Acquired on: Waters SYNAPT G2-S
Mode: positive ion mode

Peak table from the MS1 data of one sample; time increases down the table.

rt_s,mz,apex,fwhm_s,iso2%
599,224.029,7.6e2,249,-
599,137.071,6.8e2,153,-
599,250.178,5.9e2,72,-
599,320.864,5.7e2,93,-
599,472.811,4.1e2,41,-
599,493.223,2.9e2,53,-
603,361.146,1.4e3,232,-
603,284.823,4.5e2,97,-
603,166.110,4.0e2,28,-
603,388.851,3.3e2,101,-
603,488.873,3.0e2,48,-
603,284.329,2.9e2,28,-
603,828.722,2.9e2,40,-
603,164.106,2.7e2,93,-
603,272.192,2.7e2,48,-
603,368.776,2.5e2,28,-
607,166.084,3.3e3,130,-
607,171.100,1.3e3,138,-
607,289.124,1.2e3,28,-
607,421.233,1.0e3,45,-
607,466.322,9.1e2,23,-
607,481.291,9.1e2,16,-
607,174.082,7.6e2,96,-
607,333.152,5.6e2,60,-
607,377.212,5.4e2,25,-
607,399.249,4.7e2,100,-
607,398.240,4.2e2,106,-
607,185.889,4.0e2,73,-
607,229.106,3.9e2,36,-
607,307.187,3.6e2,45,-
607,279.156,3.4e2,33,-
607,192.113,3.2e2,28,-
607,290.075,2.9e2,56,-
607,168.113,2.6e2,60,-
612,199.095,3.9e2,132,-
612,262.180,3.3e2,37,-
615,385.234,1.3e3,20,-
615,162.103,7.9e2,68,-
615,363.251,6.0e2,16,-
615,350.255,5.5e2,105,-
615,343.134,5.4e2,48,-
615,149.083,4.6e2,161,-
615,151.087,3.8e2,61,-
615,631.112,3.4e2,28,-
615,120.081,3.2e2,36,-
615,327.230,2.9e2,28,-
615,182.191,2.8e2,45,-
620,427.339,3.5e3,15,-
620,471.365,2.5e3,20,-
620,495.337,2.5e3,15,-
620,339.286,2.0e3,15,-
620,284.294,1.1e3,28,-
620,233.078,9.6e2,197,-
620,294.938,5.2e2,84,-
620,258.138,5.0e2,76,-
620,302.078,4.9e2,116,-
620,329.192,4.1e2,84,-
620,249.146,3.3e2,43,-
623,207.110,1.3e3,153,-
623,185.115,7.8e2,174,-
623,150.977,5.1e2,225,-
623,148.112,4.7e2,253,-
623,114.092,3.8e2,192,-
623,232.170,2.9e2,48,-
623,182.078,2.7e2,32,-
623,609.261,2.6e2,28,-
623,705.136,2.4e2,20,-
627,565.384,1.7e3,12,-
627,259.115,5.0e2,197,-
627,582.866,4.4e2,28,-
627,201.109,3.9e2,40,-
627,380.898,3.3e2,32,-
627,189.052,3.2e2,52,-
627,377.176,3.1e2,20,-
627,831.684,3.0e2,40,-
627,132.080,2.9e2,40,-
627,250.869,2.9e2,61,-
627,190.135,2.8e2,35,-
632,201.073,1.2e3,233,-
632,331.209,9.6e2,104,-
632,410.846,4.0e2,36,-
632,309.204,3.4e2,61,-
632,273.131,2.7e2,84,-
632,128.954,2.6e2,73,-
632,682.802,2.4e2,53,-
635,524.358,2.6e3,20,-
635,271.188,1.0e3,169,-
635,244.924,5.5e2,40,-
635,705.504,5.5e2,69,-
635,303.105,5.0e2,101,-
635,283.225,4.1e2,120,-
635,184.112,3.8e2,64,-
635,153.114,3.6e2,48,-
635,192.138,2.7e2,32,-
635,188.119,2.6e2,48,-
640,231.122,6.3e2,53,-
640,167.089,5.0e2,177,-
640,343.172,4.1e2,232,-
640,360.363,4.0e2,33,-
640,308.206,3.5e2,96,-
640,845.694,3.4e2,23,-
640,376.217,3.1e2,48,-
640,181.096,2.9e2,23,-
643,317.120,2.4e3,237,-
643,405.170,7.1e2,41,-
643,149.023,3.1e2,73,-
643,251.126,3.0e2,61,-
643,259.095,2.5e2,35,-
643,456.837,2.3e2,48,-
648,179.064,1.2e3,245,-
648,271.152,1.1e3,141,-
648,218.108,8.2e2,208,-
648,624.845,3.6e2,69,-
648,546.824,2.4e2,36,-
648,180.904,2.4e2,23,-
648,127.087,2.4e2,48,-
648,465.173,2.4e2,40,-
651,125.091,1.0e3,64,-
651,421.146,5.8e2,109,-
651,447.894,4.1e2,16,-
651,163.123,3.2e2,116,-
651,175.085,3.1e2,97,-
651,227.127,2.8e2,48,-
655,135.003,7.1e2,242,-
655,359.203,4.3e2,84,-
655,402.356,4.3e2,71,-
655,178.134,3.6e2,88,-
655,162.113,2.4e2,56,-
655,165.048,2.3e2,32,-
655,232.813,2.2e2,33,-
660,285.203,6.2e2,146,-
660,104.071,4.4e2,101,-
660,180.114,4.1e2,152,-
660,347.130,3.6e2,64,-
660,229.071,3.4e2,76,-
663,199.181,1.3e3,253,-
663,537.353,5.2e2,25,-
663,216.124,4.6e2,48,-
663,167.080,3.9e2,81,-
663,489.193,3.7e2,53,-
668,582.902,1.4e3,16,-
668,666.824,9.6e2,28,-
668,598.835,8.4e2,97,-
668,220.114,6.4e2,20,-
668,157.084,4.0e2,145,-
668,204.124,3.9e2,88,-
668,114.894,3.9e2,76,-
668,155.155,3.6e2,105,-
668,350.265,3.2e2,60,-
668,691.488,3.2e2,56,-
668,171.062,2.8e2,32,-
668,189.053,2.7e2,32,-
668,672.768,1.8e2,32,-
671,457.271,3.6e3,25,-
671,245.135,6.5e2,116,-
671,259.151,4.3e2,180,-
671,437.202,4.3e2,44,-
671,846.707,3.9e2,23,-
671,165.103,3.5e2,217,-
671,557.093,3.3e2,89,-
671,151.098,3.3e2,51,-
671,665.296,2.9e2,23,-
671,506.842,1.8e2,32,-
676,367.151,1.9e3,28,-
676,174.128,1.1e3,201,-
676,383.125,1.0e3,25,-
676,498.895,6.3e2,53,-
676,262.180,4.5e2,53,-
676,313.163,4.2e2,53,-
676,124.923,4.0e2,56,-
676,218.920,3.9e2,104,-
676,318.124,3.8e2,160,-
676,249.048,3.1e2,61,-
676,174.090,3.0e2,60,-
676,379.902,2.5e2,44,-
679,779.151,9.5e2,28,87
679,405.172,8.8e2,144,-
679,150.103,7.9e2,145,-
679,566.887,6.2e2,104,-
679,786.824,5.7e2,69,-
679,285.131,5.7e2,237,-
679,421.148,5.6e2,81,-
679,156.081,4.5e2,68,-
679,421.229,4.2e2,40,-
679,150.092,3.3e2,160,-
679,250.868,3.2e2,56,-
679,705.507,2.8e2,61,-
679,422.879,2.5e2,32,-
683,608.943,1.0e3,16,-
683,530.847,6.2e2,109,-
683,758.226,6.0e2,28,-
683,779.138,4.1e2,40,-
683,449.198,3.9e2,140,-
683,770.845,3.3e2,91,-
683,211.094,1.9e2,64,-
688,611.421,1.1e3,16,-
688,144.081,6.5e2,152,-
688,758.215,5.0e2,31,-
688,277.103,4.7e2,53,-
688,133.076,4.3e2,169,-
688,289.068,3.7e2,192,-
688,227.124,3.4e2,56,-
688,272.154,2.8e2,60,-
688,168.113,2.3e2,48,-
688,251.047,2.3e2,48,-
688,332.214,2.1e2,31,-
688,782.729,2.1e2,41,-
688,275.162,2.0e2,48,-
691,315.177,1.2e3,230,-
691,462.857,8.8e2,72,-
691,325.270,4.8e2,117,-
691,136.087,4.6e2,202,-
691,708.806,4.6e2,161,-
691,760.220,3.0e2,25,-
691,165.139,2.9e2,84,-
691,353.209,2.5e2,48,-
691,740.757,2.3e2,40,-
691,269.207,2.3e2,44,-
696,125.083,2.4e3,230,-
696,258.279,6.6e2,72,-
696,443.306,6.4e2,25,-
696,136.022,5.5e2,228,-
696,304.299,5.2e2,168,-
696,471.286,5.0e2,25,-
696,286.950,4.6e2,35,-
696,488.871,4.0e2,53,-
696,151.087,3.6e2,56,-
696,656.794,3.2e2,121,-
696,152.082,3.2e2,44,-
696,259.094,2.9e2,25,-
696,834.750,2.7e2,60,-
699,373.120,1.1e3,36,18
699,109.076,8.3e2,132,-
699,425.133,5.4e2,23,-
699,787.583,4.9e2,64,-
699,280.096,4.6e2,192,-
699,373.215,3.4e2,31,-
699,612.181,3.4e2,44,-
699,240.004,3.3e2,132,-
699,262.114,3.0e2,35,-
699,360.360,2.9e2,51,-
699,120.081,2.8e2,84,-
699,401.140,2.8e2,25,-
699,454.828,2.6e2,20,-
704,677.437,2.4e3,20,-
704,123.092,1.5e3,221,-
704,381.112,6.3e2,25,-
704,220.112,4.1e2,112,-
704,244.923,3.7e2,25,-
704,389.095,3.5e2,41,-
704,232.154,2.3e2,40,-
704,232.169,2.1e2,100,-
704,255.155,1.8e2,36,-
708,640.444,1.1e3,16,-
708,231.121,5.2e2,59,-
708,355.279,5.0e2,64,-
708,229.068,4.9e2,168,-
708,421.232,4.6e2,69,-
708,164.144,4.2e2,140,-
708,766.760,4.1e2,72,-
708,566.892,3.9e2,36,-
708,329.195,3.8e2,28,-
708,380.897,3.7e2,56,-
708,464.859,3.2e2,84,-
708,844.781,3.1e2,107,-
708,734.800,2.9e2,48,-
708,183.094,1.9e2,28,-
711,357.147,2.1e3,41,-
711,152.118,7.2e2,217,-
711,151.123,4.7e2,147,-
711,135.092,4.1e2,196,-
711,788.587,3.5e2,28,-
711,190.098,3.5e2,136,-
711,786.813,2.7e2,44,-
711,588.807,2.6e2,20,-
711,231.146,2.3e2,56,-
711,593.218,1.7e2,20,-
716,377.119,6.1e2,104,-
716,175.132,5.4e2,152,-
716,355.151,5.2e2,28,-
716,377.209,3.5e2,148,-
716,845.699,3.4e2,84,-
716,291.159,3.3e2,31,-
716,445.167,3.2e2,89,-
716,719.521,2.6e2,28,-
716,642.815,2.5e2,81,-
716,179.129,1.9e2,36,-
719,243.120,1.1e3,253,-
719,216.128,7.6e2,105,-
719,130.065,6.9e2,107,-
719,469.330,5.7e2,36,-
719,371.124,4.0e2,20,-
719,347.131,3.9e2,97,-
719,317.048,3.5e2,16,-
719,303.106,3.1e2,28,-
719,172.153,2.2e2,40,-
719,829.725,1.9e2,36,-
724,162.103,8.7e2,160,-
724,485.301,7.4e2,25,-
724,354.284,7.1e2,89,-
724,305.156,4.2e2,96,-
724,161.108,4.1e2,87,-
724,611.182,3.8e2,112,-
724,546.822,3.8e2,112,-
724,191.128,3.8e2,36,-
724,489.192,3.6e2,36,-
724,257.099,3.5e2,48,-
724,258.140,2.9e2,28,-
724,153.067,2.1e2,25,-
724,490.913,1.9e2,36,-
724,461.144,1.7e2,25,-
727,375.213,1.5e3,237,-
727,125.108,1.5e3,237,-
727,669.463,9.3e2,20,-
727,215.089,8.4e2,245,-
727,666.985,7.0e2,20,-
727,176.118,5.8e2,84,-
727,249.048,5.1e2,49,-
727,658.787,2.3e2,40,-
727,187.144,1.7e2,20,-
732,150.128,5.3e2,200,-
732,289.154,5.0e2,44,-
732,287.146,4.4e2,228,-
732,669.962,3.6e2,15,-
732,514.868,3.6e2,31,-
732,624.847,3.1e2,20,-
732,803.650,3.0e2,25,-
732,691.493,2.6e2,40,-
732,834.746,2.5e2,28,-
732,377.177,2.5e2,51,-
732,184.980,2.4e2,36,-
735,137.108,9.9e2,200,-
735,236.166,5.7e2,36,-
735,329.229,4.0e2,128,-
735,274.098,3.9e2,33,-
735,148.114,3.4e2,64,-
735,175.098,3.1e2,56,-
735,167.118,2.8e2,120,-
735,171.064,2.8e2,48,-
735,162.113,2.0e2,31,-
735,210.085,1.7e2,28,-
739,261.131,1.2e3,249,-
739,262.179,4.6e2,100,-
739,164.107,3.3e2,81,-
739,221.074,3.2e2,23,-
739,126.078,2.8e2,28,-
739,606.777,2.2e2,36,-
744,682.794,4.1e2,72,-
744,376.217,3.4e2,64,-
744,130.159,3.1e2,127,-
744,190.108,2.6e2,40,-
744,188.117,2.4e2,31,-
744,345.189,2.3e2,40,-
747,631.110,3.1e3,16,47
747,107.060,4.4e2,33,-
747,153.114,4.3e2,92,-
747,360.360,4.2e2,36,-
747,292.074,4.1e2,104,-
747,167.093,2.6e2,40,-
747,300.883,2.3e2,28,-
747,468.803,2.0e2,40,-
747,681.268,1.9e2,25,-
752,792.766,4.7e2,48,-
752,147.092,4.4e2,188,-
752,184.112,3.6e2,92,-
752,174.103,3.3e2,152,-
752,832.684,3.3e2,40,-
752,313.160,3.0e2,64,-
752,204.125,2.9e2,44,-
752,165.139,2.7e2,69,-
752,299.182,2.6e2,28,-
755,537.354,3.1e3,20,-
755,355.282,9.3e2,20,-
755,672.760,3.1e2,33,-
755,235.130,2.7e2,40,-
755,308.204,2.5e2,31,-
755,133.077,2.2e2,40,-
755,175.122,2.0e2,48,-
755,251.047,1.7e2,33,-
760,187.095,9.6e2,33,-
760,382.317,7.1e2,48,-
760,167.081,4.7e2,73,-
760,139.087,4.4e2,64,-
760,103.076,4.4e2,205,-
760,274.171,4.2e2,112,-
760,350.263,4.1e2,36,-
760,178.134,3.8e2,84,-
760,286.952,3.5e2,84,-
760,386.841,3.0e2,53,-
760,214.112,2.7e2,31,-
760,164.082,2.7e2,53,-
763,122.097,1.4e3,197,-
763,360.243,1.3e3,242,-
763,230.248,1.2e3,233,-
763,245.099,1.1e3,237,-
763,436.854,5.2e2,61,-
763,139.098,5.0e2,73,-
763,239.088,4.6e2,68,-
763,181.096,4.1e2,51,-
763,352.104,3.3e2,15,-
